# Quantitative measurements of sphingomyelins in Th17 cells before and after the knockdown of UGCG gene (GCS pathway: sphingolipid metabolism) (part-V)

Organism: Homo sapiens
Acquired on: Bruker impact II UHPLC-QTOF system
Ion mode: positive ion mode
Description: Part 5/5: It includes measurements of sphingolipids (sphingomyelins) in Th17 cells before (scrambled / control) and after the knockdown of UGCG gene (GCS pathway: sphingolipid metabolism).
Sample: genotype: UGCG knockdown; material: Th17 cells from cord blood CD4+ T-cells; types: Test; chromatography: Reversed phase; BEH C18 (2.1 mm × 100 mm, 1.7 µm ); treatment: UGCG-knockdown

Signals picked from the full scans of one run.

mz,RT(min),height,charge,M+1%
553.367,10.46,8.8e2,-,-
499.313,10.46,8.3e2,-,-
686.436,10.47,7.7e2,-,-
289.037,10.48,8.6e2,-,-
221.860,10.48,7.5e2,-,-
237.910,10.48,4.7e3,-,-
368.423,10.48,1.2e3,-,-
557.346,10.48,7.8e2,-,-
760.460,10.48,7.4e2,-,-
881.432,10.52,8.6e2,-,-
396.825,10.54,7.7e2,-,-
308.051,10.55,7.8e2,-,-
359.296,10.56,2.1e3,-,-
371.238,10.58,8.7e2,-,-
360.293,10.59,1.5e3,-,-
812.442,10.59,1.5e3,-,-
344.332,10.60,1.3e3,-,-
659.510,10.63,7.9e2,-,-
331.246,10.64,7.8e2,-,-
1011.863,10.64,7.7e2,1,70
239.147,10.64,1.1e3,-,-
326.207,10.64,8.0e2,-,-
736.572,10.66,8.8e2,-,-
266.282,10.66,7.6e2,-,-
388.252,10.67,1.4e3,-,-
289.272,10.74,7.5e2,-,-
262.104,10.75,7.5e2,-,-
609.379,10.75,8.1e2,-,-
281.903,10.77,9.1e2,-,-
985.848,10.82,1.7e3,1,83
964.920,10.82,1.1e3,1,74
289.037,10.84,7.8e2,-,-
708.488,10.84,7.6e2,-,-
259.914,10.85,8.4e2,-,-
289.255,10.86,9.3e2,-,-
246.875,10.88,8.9e2,-,-
276.195,10.88,7.7e2,-,-
238.085,10.90,7.8e2,-,-
679.429,10.92,7.6e2,-,-
587.866,10.93,7.5e2,-,-
